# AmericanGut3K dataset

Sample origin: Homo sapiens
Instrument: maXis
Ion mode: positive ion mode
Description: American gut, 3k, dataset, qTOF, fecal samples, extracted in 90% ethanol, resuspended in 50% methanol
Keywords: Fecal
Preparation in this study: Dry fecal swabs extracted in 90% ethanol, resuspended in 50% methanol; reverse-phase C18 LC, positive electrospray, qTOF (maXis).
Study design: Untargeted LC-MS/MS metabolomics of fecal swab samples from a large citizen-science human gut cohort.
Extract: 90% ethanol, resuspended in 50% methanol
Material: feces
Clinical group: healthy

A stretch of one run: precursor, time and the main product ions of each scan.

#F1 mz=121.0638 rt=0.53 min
121.0647 999
110.0476 61
109.0742 47
105.0442 114
103.0563 87
98.9945 52
94.0263 52
93.0735 62
90.9064 49
88.0234 49

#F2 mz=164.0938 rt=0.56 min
164.0965 999
161.0295 168
150.0275 141
148.0388 82
147.0842 106
131.9751 106
119.9786 106
119.0779 82
116.0661 89
110.0616 124

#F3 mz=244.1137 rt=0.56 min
236.1667 316
185.1225 366
181.0515 391
175.1089 308
175.0314 524
158.0964 999
153.0643 300
142.1259 350
100.0747 275
84.9645 308

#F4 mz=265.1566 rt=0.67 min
167.0889 134
166.0859 999
149.0585 43
121.0845 71
120.0805 788
100.0767 129

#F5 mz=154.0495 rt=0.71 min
154.0513 999
137.0581 53
136.9312 47
131.9756 49
130.9834 63
130.0308 77
110.0368 55
79.0171 34

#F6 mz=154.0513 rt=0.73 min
154.0486 999
130.0256 108
124.0764 138
113.0630 72
110.0665 147
109.0615 51
97.0083 60

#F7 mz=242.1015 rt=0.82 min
226.0557 591
223.1119 450
221.0450 563
202.9949 506
200.0654 591
197.1178 999
195.0604 478
183.1782 492
121.0644 802
86.0992 492

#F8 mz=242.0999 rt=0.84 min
242.0971 999
232.0612 81
214.7502 68
210.0446 79
195.1244 56
190.0667 75
184.0543 60
130.0479 56
87.0466 64
84.0458 108

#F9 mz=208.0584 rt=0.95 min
208.0592 162
200.1186 61
191.0901 70
190.0508 105
162.0552 999
162.0324 77
146.0583 235
144.0451 120
121.0279 59
103.0383 92

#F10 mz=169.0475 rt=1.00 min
169.0479 268
151.0928 77
145.0787 147
130.9987 88
125.9851 74
125.0657 91
123.0432 999
116.9664 91
113.0124 127
89.0611 109

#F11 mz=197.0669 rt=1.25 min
197.0641 999
194.0289 81
187.0339 81
172.0702 104
170.9574 81
154.9379 81
89.0589 81
89.0404 81
84.9633 110
84.0804 87

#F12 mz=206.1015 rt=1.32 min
189.0749 174
188.0702 999
159.0900 79
146.0595 356
144.0797 84
142.0651 41
118.0663 101
117.0579 41

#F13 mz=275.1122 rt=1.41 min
275.1106 999
259.1071 98
240.9633 111
228.1723 117
223.2599 111
221.0780 123
176.9421 95
165.0544 101
136.0788 98
118.0832 111

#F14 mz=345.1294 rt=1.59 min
345.1297 999
335.9885 109
302.1341 129
292.0454 140
284.1132 243
274.1213 106
249.1416 109
194.0645 137
132.0413 140
116.0689 289

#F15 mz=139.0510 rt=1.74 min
139.0524 999
135.0514 305
129.9542 50
126.9703 52
126.0446 381
120.0432 45
120.0144 78
113.0403 162
104.0287 54
91.0234 61

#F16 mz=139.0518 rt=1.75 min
139.0517 999
137.0165 85
135.0515 127
126.9708 62
126.0441 427
122.0424 127
120.0832 58
119.0033 66
115.9785 77
91.0228 70

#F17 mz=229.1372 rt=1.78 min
220.0012 54
187.9676 57
172.9645 62
117.0733 50
116.0691 999
86.0960 512

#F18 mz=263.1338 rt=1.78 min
263.1341 242
261.1303 999

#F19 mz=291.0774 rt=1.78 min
291.0764 999
289.0893 883
272.0316 90
265.1017 146
247.1580 87
244.0300 96
221.0676 118
191.0717 84
145.0224 121
136.0747 87

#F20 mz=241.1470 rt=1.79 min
239.1493 85
237.0930 51
222.0144 49
220.8815 54
194.0790 51
178.1154 154
134.0896 336
133.0856 506
90.0630 213
89.0594 999

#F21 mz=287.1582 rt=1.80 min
283.7314 543
270.0583 514
241.1569 999
231.0808 470
204.0875 397
201.1823 426
166.0303 485
154.9808 500
143.9892 426
143.1216 587

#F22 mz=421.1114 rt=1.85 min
421.1118 999
385.2179 116
361.0945 110
343.1438 97
298.0873 116
261.1363 97
233.0441 107
150.0649 101
96.0794 101
85.0310 135

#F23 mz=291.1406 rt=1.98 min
291.1401 999
259.1153 225
232.9290 80
227.0221 85
214.8707 72
186.0581 77
179.0326 122
168.1014 80
137.1355 70
122.0229 62

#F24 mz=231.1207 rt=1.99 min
231.1227 999
221.1329 104
207.0983 101
204.0586 117
200.1471 101
176.0211 136
158.1025 97
130.0902 94
97.0787 120
86.0999 107

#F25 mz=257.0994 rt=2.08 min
257.0982 999
247.8576 39
247.1475 40
238.0184 39
211.0856 38
183.1021 43
177.0442 38
137.0789 36
133.0849 48
123.0421 38

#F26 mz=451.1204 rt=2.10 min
451.1234 999
448.2542 91
423.0414 86
400.1347 86
385.9624 101
334.2853 89
331.1737 126
321.1329 94
286.1738 109
209.0670 96

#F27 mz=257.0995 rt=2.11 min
257.0997 999
240.9349 62
239.1542 94
235.0505 124
227.0019 102
207.0601 70
207.0238 66
204.1339 68
189.1039 60
84.9600 58

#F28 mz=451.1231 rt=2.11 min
451.1220 999
449.1894 113
352.0656 74
321.1220 98
321.0297 68
292.0708 83
239.0811 109
195.1089 66
185.0980 62
173.0992 66

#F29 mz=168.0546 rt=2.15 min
168.0544 999
155.0525 38
148.0573 87
139.0518 229
135.0506 50
132.9811 57
126.0438 127
113.0364 46
102.9697 32
84.9596 49

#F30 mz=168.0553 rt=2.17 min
168.0548 999
148.0543 212
143.9942 87
139.0517 260
126.0436 63
125.9878 59
122.0408 41
113.0368 139
102.9714 43
84.9609 131

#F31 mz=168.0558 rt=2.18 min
168.0542 999
155.0491 155
148.0588 205
139.0544 250
135.0509 127
133.0246 83
132.9698 77
126.1193 75
126.0437 101
84.9601 240

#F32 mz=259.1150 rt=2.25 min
259.1155 999
253.0583 164
245.1151 105
235.0465 117
230.9754 117
219.9080 103
208.0469 89
173.0499 83
145.0762 69
124.9930 92

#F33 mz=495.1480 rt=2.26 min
495.1454 999
492.2136 54
415.1888 59
413.1253 59
375.2005 156
361.1470 58
260.0757 71
197.1161 58
150.0637 58
136.0745 54

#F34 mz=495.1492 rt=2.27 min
495.1481 999
493.1397 40
476.1711 40
404.1567 31
275.0697 39
229.1007 39
125.0015 29
124.8328 33
121.1001 44
110.0701 32

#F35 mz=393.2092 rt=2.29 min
393.2087 999
391.1888 118
390.9536 109
347.1811 100
267.1663 100
252.1895 109
248.1288 98
197.1281 100
140.0360 100
84.0783 98

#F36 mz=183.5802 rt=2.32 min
181.0385 80
163.0291 241
161.0650 999
160.0585 47
148.0572 294
145.0190 102
139.0529 414
135.0489 100
126.0438 245
113.0343 49

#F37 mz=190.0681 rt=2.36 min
190.0675 999
169.0383 62
168.0563 37
161.0628 458
159.0513 37
152.0622 50
146.0365 41
145.0171 39
139.0473 125
126.0449 102

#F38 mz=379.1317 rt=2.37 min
379.1323 577
377.1421 999
319.1356 188
293.0730 45
281.1556 42
277.1035 123
265.0869 44
257.7713 41
207.0520 57

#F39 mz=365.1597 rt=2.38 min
365.1622 113
363.1632 999
305.1580 118

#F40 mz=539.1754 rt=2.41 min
539.1732 999
521.2353 43
439.2417 105
437.2363 70
420.2296 35
419.2250 115
377.1488 46
210.1323 35
195.0588 40
125.0030 42

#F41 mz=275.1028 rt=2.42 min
275.1028 549
204.0999 132
202.0855 999
190.0746 167
189.0791 116
184.0738 373
159.0929 379
150.0399 135
129.0656 116
84.0820 183

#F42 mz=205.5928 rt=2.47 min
189.0423 125
183.0787 999
181.0403 116
174.0731 66
163.0279 306
161.0645 721
148.0552 172
145.0181 130
139.0512 294
126.0451 124

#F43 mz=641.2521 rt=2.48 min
372.2302 200
371.2271 999
271.0321 138
177.1110 111
156.0112 101
133.0856 260
89.0595 155

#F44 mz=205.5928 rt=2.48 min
189.0437 73
183.0779 872
181.0362 121
163.0267 309
162.0668 73
161.0653 999
148.0581 178
145.0175 67
139.0524 175
126.0442 46

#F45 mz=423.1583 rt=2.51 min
423.1590 770
421.1689 999
365.1592 46
363.1586 191
305.1544 77
277.0939 154
251.0747 49
189.0419 81
136.0729 47

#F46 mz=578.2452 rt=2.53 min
561.2193 42
560.2753 53
483.2697 68
482.2696 274
481.2618 999
481.2062 48
476.3076 40
251.0748 41

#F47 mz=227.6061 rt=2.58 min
207.0548 579
205.0917 999
189.0443 161
183.0778 440
181.0391 111
163.0286 234
161.0644 477
148.0576 107
145.0189 139
139.0539 131

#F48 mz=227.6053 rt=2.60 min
207.0532 429
205.0910 999
189.0446 143
183.0801 328
181.0386 175
163.0283 283
161.0664 427
152.0616 114
145.0152 121
139.0519 123

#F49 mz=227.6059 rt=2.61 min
225.0609 170
207.0553 492
205.0915 999
189.0470 115
183.0758 335
181.0375 292
163.0265 370
161.0634 401
145.0174 252
139.0522 255

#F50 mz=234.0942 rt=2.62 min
234.0933 999
212.0874 119
205.0909 144
196.0899 97
192.1171 49
183.0793 115
161.0681 203
155.0464 49
148.0532 62
147.0388 59

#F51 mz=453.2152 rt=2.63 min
453.2152 106
451.2156 999
393.2097 111

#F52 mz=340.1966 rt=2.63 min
340.1996 999
325.1841 230
323.1740 214
242.1148 128
221.1410 160
177.1163 160
133.0845 301
103.0753 225
89.0582 248
87.0434 997

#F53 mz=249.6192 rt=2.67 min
233.0704 446
227.1041 999
207.0545 521
205.0901 367
189.0446 267
183.0791 505
181.0368 262
163.0284 304
161.0650 470
145.0168 264

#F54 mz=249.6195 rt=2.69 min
233.0708 256
227.1048 999
207.0542 480
205.0918 400
189.0437 168
183.0781 305
181.0374 126
163.0287 261
161.0649 245
145.0182 179

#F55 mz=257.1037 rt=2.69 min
257.1054 999
249.0428 368
235.0931 294
205.0136 217
204.0738 281
182.0572 262
161.0673 188
160.0435 310
147.0381 480
133.0889 178

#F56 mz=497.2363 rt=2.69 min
497.2362 999
495.2411 970

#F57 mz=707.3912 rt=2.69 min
478.7523 52
478.2538 133
250.1196 72
249.1183 999
227.1035 50

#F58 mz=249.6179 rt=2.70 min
233.0691 530
227.1047 999
207.0550 810
205.0914 704
196.0842 197
189.0453 326
183.0794 321
181.0375 204
163.0282 390
161.0652 382

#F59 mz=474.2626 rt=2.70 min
460.2845 141
459.2802 999
221.1386 64
177.1122 189
133.0858 400
89.0595 371

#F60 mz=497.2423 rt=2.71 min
497.2373 229
495.2418 999
437.2366 90
